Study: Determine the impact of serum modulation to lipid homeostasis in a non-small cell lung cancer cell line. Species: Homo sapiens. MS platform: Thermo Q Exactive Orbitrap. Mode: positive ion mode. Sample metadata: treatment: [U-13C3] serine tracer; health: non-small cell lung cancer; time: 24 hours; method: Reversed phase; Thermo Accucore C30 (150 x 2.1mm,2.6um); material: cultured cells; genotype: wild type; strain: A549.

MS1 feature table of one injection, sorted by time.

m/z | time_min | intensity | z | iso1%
808.513 | 18.75 | 1.4e5 | - | -
746.203 | 18.75 | 1.3e5 | - | -
615.450 | 18.75 | 9.0e4 | - | -
764.559 | 18.76 | 5.1e5 | 1 | 56
851.629 | 18.76 | 4.3e5 | 1 | 51
1040.334 | 18.76 | 4.1e5 | 1 | 75
712.607 | 18.76 | 2.6e5 | 1 | 49
784.615 | 18.76 | 1.5e5 | - | -
1100.274 | 18.76 | 1.1e5 | - | -
818.556 | 18.76 | 9.7e4 | - | -
438.306 | 18.76 | 9.0e4 | - | -
497.259 | 18.76 | 8.7e4 | - | -
850.631 | 18.76 | 3.8e5 | - | -
808.618 | 18.76 | 2.8e5 | 1 | 57
737.636 | 18.76 | 1.4e5 | - | -
1147.326 | 18.76 | 1.3e5 | - | -
846.597 | 18.76 | 1.3e5 | - | -
708.546 | 18.76 | 1.3e5 | - | -
700.573 | 18.76 | 1.1e5 | - | -
240.232 | 18.76 | 1.1e5 | - | -
391.284 | 18.76 | 1.0e5 | - | -
521.503 | 18.77 | 4.7e5 | - | -
342.107 | 18.77 | 1.1e5 | - | -
815.551 | 18.78 | 4.8e5 | 1 | 65
850.250 | 18.78 | 1.3e5 | - | -
248.058 | 18.78 | 1.3e5 | - | -
850.554 | 18.78 | 1.3e5 | - | -
299.200 | 18.78 | 1.2e5 | - | -
450.233 | 18.78 | 1.2e5 | - | -
805.358 | 18.78 | 1.2e5 | - | -
372.318 | 18.78 | 1.2e5 | - | -
851.251 | 18.78 | 1.2e5 | - | -
815.527 | 18.78 | 1.0e5 | - | -
596.524 | 18.78 | 8.7e4 | - | -
269.153 | 18.78 | 8.5e4 | - | -
783.608 | 18.79 | 5.1e5 | - | -
755.606 | 18.79 | 1.0e5 | - | -
209.081 | 18.79 | 9.3e4 | - | -
556.296 | 18.79 | 8.4e4 | - | -
282.279 | 18.80 | 1.4e5 | - | -
696.686 | 18.80 | 1.1e5 | - | -
332.320 | 18.81 | 4.9e5 | 1 | 23
784.572 | 18.81 | 3.3e5 | - | -
288.258 | 18.81 | 3.2e5 | - | -
603.571 | 18.81 | 2.0e5 | - | -
816.585 | 18.81 | 1.6e5 | - | -
1056.274 | 18.82 | 2.5e5 | - | -
596.469 | 18.82 | 2.4e5 | 1 | 32
1057.275 | 18.83 | 2.8e5 | 1 | 92
686.555 | 18.83 | 2.2e5 | 1 | 45
629.551 | 18.83 | 1.4e5 | - | -
867.544 | 18.83 | 1.1e5 | - | -
538.163 | 18.83 | 1.0e5 | - | -
837.534 | 18.83 | 9.0e4 | - | -
465.216 | 18.83 | 8.4e4 | - | -
693.561 | 18.83 | 8.1e4 | - | -
811.657 | 18.84 | 4.5e5 | - | -
708.511 | 18.84 | 4.1e5 | 1 | 51
766.574 | 18.84 | 2.8e5 | - | -
848.613 | 18.84 | 1.9e5 | 1 | 57
582.592 | 18.84 | 1.6e5 | - | -
876.647 | 18.84 | 1.4e5 | - | -
788.516 | 18.86 | 1.7e5 | - | -
420.222 | 18.86 | 1.2e5 | - | -
559.517 | 18.87 | 1.6e5 | - | -
840.587 | 18.87 | 1.3e5 | - | -
804.490 | 18.87 | 9.7e4 | - | -
810.654 | 18.88 | 4.0e5 | - | -
611.539 | 18.88 | 1.8e5 | - | -
771.638 | 18.88 | 1.3e5 | - | -
634.539 | 18.88 | 1.1e5 | - | -
796.522 | 18.88 | 1.1e5 | - | -
877.651 | 18.88 | 9.9e4 | - | -
582.507 | 18.88 | 9.8e4 | - | -
748.527 | 18.89 | 6.7e5 | 1 | 43
585.523 | 18.89 | 1.9e5 | - | -
608.524 | 18.89 | 1.1e5 | - | -
720.635 | 18.89 | 1.0e5 | - | -
663.495 | 18.90 | 4.1e5 | 1 | 44
333.299 | 18.90 | 1.2e5 | - | -
563.552 | 18.90 | 1.0e5 | - | -
641.513 | 18.91 | 1.5e5 | - | -
802.575 | 18.91 | 1.4e5 | - | -
685.436 | 18.91 | 1.3e5 | - | -
925.270 | 18.91 | 1.1e5 | - | -
385.273 | 18.91 | 8.4e4 | - | -
560.471 | 18.92 | 6.6e5 | 1 | 37
884.613 | 18.92 | 1.0e5 | 1 | 74
287.079 | 18.92 | 8.4e4 | - | -
553.368 | 18.93 | 3.1e5 | - | -
1263.827 | 18.93 | 1.6e5 | - | -
731.536 | 18.93 | 9.4e4 | - | -
804.489 | 18.93 | 8.1e4 | - | -
635.539 | 18.94 | 3.1e5 | 1 | 32
540.534 | 18.94 | 2.8e5 | 1 | 45
820.521 | 18.94 | 2.2e5 | 1 | 68
1265.835 | 18.94 | 1.8e5 | - | -
322.077 | 18.94 | 1.6e5 | - | -
1280.856 | 18.94 | 1.4e5 | 1 | 94
359.028 | 18.94 | 1.3e5 | - | -
615.449 | 18.94 | 1.3e5 | - | -
342.107 | 18.94 | 1.3e5 | - | -
339.289 | 18.94 | 1.2e5 | - | -
864.569 | 18.94 | 1.1e5 | - | -
722.703 | 18.94 | 1.0e5 | - | -
241.101 | 18.94 | 9.6e4 | - | -
391.284 | 18.94 | 9.5e4 | - | -
572.307 | 18.94 | 9.3e4 | - | -
744.455 | 18.94 | 8.7e4 | - | -
520.395 | 18.94 | 8.1e4 | - | -
689.512 | 18.95 | 2.2e5 | 1 | 44
850.572 | 18.95 | 1.7e5 | - | -
315.195 | 18.95 | 1.5e5 | - | -
741.197 | 18.95 | 1.3e5 | 1 | 64
541.291 | 18.95 | 9.7e4 | - | -
747.599 | 18.96 | 7.0e5 | - | -
860.613 | 18.96 | 4.5e5 | 1 | 51
721.582 | 18.96 | 4.1e5 | - | -
503.107 | 18.96 | 3.4e5 | - | -
786.251 | 18.96 | 2.7e5 | 1 | 79
934.637 | 18.96 | 2.3e5 | 1 | 46
819.585 | 18.96 | 1.5e5 | - | -
1264.834 | 18.96 | 1.4e5 | - | -
809.623 | 18.96 | 1.1e5 | - | -
343.105 | 18.96 | 1.1e5 | - | -
824.643 | 18.96 | 1.0e5 | - | -
552.274 | 18.97 | 1.5e5 | - | -
401.075 | 18.97 | 1.1e5 | - | -
804.587 | 18.97 | 9.4e4 | - | -
820.585 | 18.97 | 3.3e5 | - | -
725.162 | 18.97 | 2.1e5 | 1 | 69
914.662 | 18.98 | 1.5e5 | - | -
782.545 | 18.98 | 1.4e5 | 1 | 75
996.307 | 18.98 | 1.3e5 | 1 | 87
504.107 | 18.98 | 1.1e5 | - | -
481.156 | 18.98 | 8.3e4 | - | -
209.080 | 18.98 | 8.2e4 | - | -
692.691 | 18.99 | 1.8e5 | - | -
617.550 | 18.99 | 1.2e5 | - | -
357.066 | 18.99 | 1.1e5 | - | -
670.241 | 18.99 | 1.0e5 | - | -
797.652 | 19.00 | 4.0e5 | 1 | 54
773.615 | 19.00 | 3.0e5 | - | -
755.578 | 19.00 | 2.4e5 | - | -
415.036 | 19.00 | 1.6e5 | - | -
590.229 | 19.00 | 1.2e5 | - | -
708.544 | 19.00 | 1.2e5 | - | -
300.061 | 19.00 | 8.6e4 | - | -
596.565 | 19.01 | 3.5e5 | 1 | 34
592.537 | 19.01 | 1.9e5 | - | -
842.601 | 19.01 | 1.3e5 | - | -
588.316 | 19.01 | 1.0e5 | - | -
358.367 | 19.01 | 8.8e4 | - | -
754.535 | 19.02 | 3.6e5 | 1 | 54
780.552 | 19.02 | 2.4e5 | 1 | 58
653.663 | 19.02 | 1.7e5 | - | -
921.355 | 19.02 | 1.1e5 | - | -
533.541 | 19.02 | 9.7e4 | - | -
369.351 | 19.02 | 8.1e4 | - | -
629.550 | 19.03 | 2.8e5 | 1 | 43
792.550 | 19.03 | 2.6e5 | - | -
419.315 | 19.03 | 1.1e5 | - | -
287.200 | 19.03 | 1.0e5 | - | -
318.191 | 19.03 | 9.8e4 | - | -
1237.813 | 19.03 | 8.9e4 | - | -
332.119 | 19.03 | 8.8e4 | - | -
322.185 | 19.03 | 8.4e4 | - | -
882.276 | 19.04 | 6.1e5 | 1 | 35
591.534 | 19.04 | 4.0e5 | - | -
360.323 | 19.04 | 1.2e5 | - | -
254.161 | 19.04 | 1.2e5 | - | -
765.561 | 19.04 | 1.1e5 | - | -
394.196 | 19.04 | 1.1e5 | - | -
403.232 | 19.04 | 1.0e5 | - | -
269.189 | 19.04 | 1.0e5 | - | -
778.230 | 19.04 | 9.5e4 | - | -
378.212 | 19.04 | 8.9e4 | - | -
360.362 | 19.04 | 8.2e4 | - | -
746.510 | 19.05 | 4.6e5 | 1 | 35
920.352 | 19.05 | 3.6e5 | - | -
827.662 | 19.05 | 3.0e5 | 1 | 56
898.248 | 19.05 | 2.4e5 | - | -
1197.629 | 19.05 | 2.0e5 | 1 | 71
780.211 | 19.05 | 1.5e5 | - | -
462.297 | 19.05 | 1.4e5 | - | -
752.639 | 19.05 | 1.2e5 | - | -
972.249 | 19.05 | 1.2e5 | - | -
756.591 | 19.05 | 1.2e5 | - | -
698.510 | 19.05 | 1.1e5 | - | -
481.443 | 19.05 | 9.6e4 | - | -
604.348 | 19.05 | 9.0e4 | - | -
652.660 | 19.06 | 3.5e5 | - | -
275.258 | 19.06 | 1.3e5 | - | -
322.174 | 19.06 | 1.3e5 | - | -
269.153 | 19.06 | 9.6e4 | - | -
310.143 | 19.06 | 8.1e4 | - | -
816.588 | 19.07 | 4.5e5 | 1 | 61
605.622 | 19.07 | 2.0e5 | 1 | 47
541.291 | 19.07 | 1.3e5 | - | -
509.475 | 19.07 | 1.1e5 | - | -
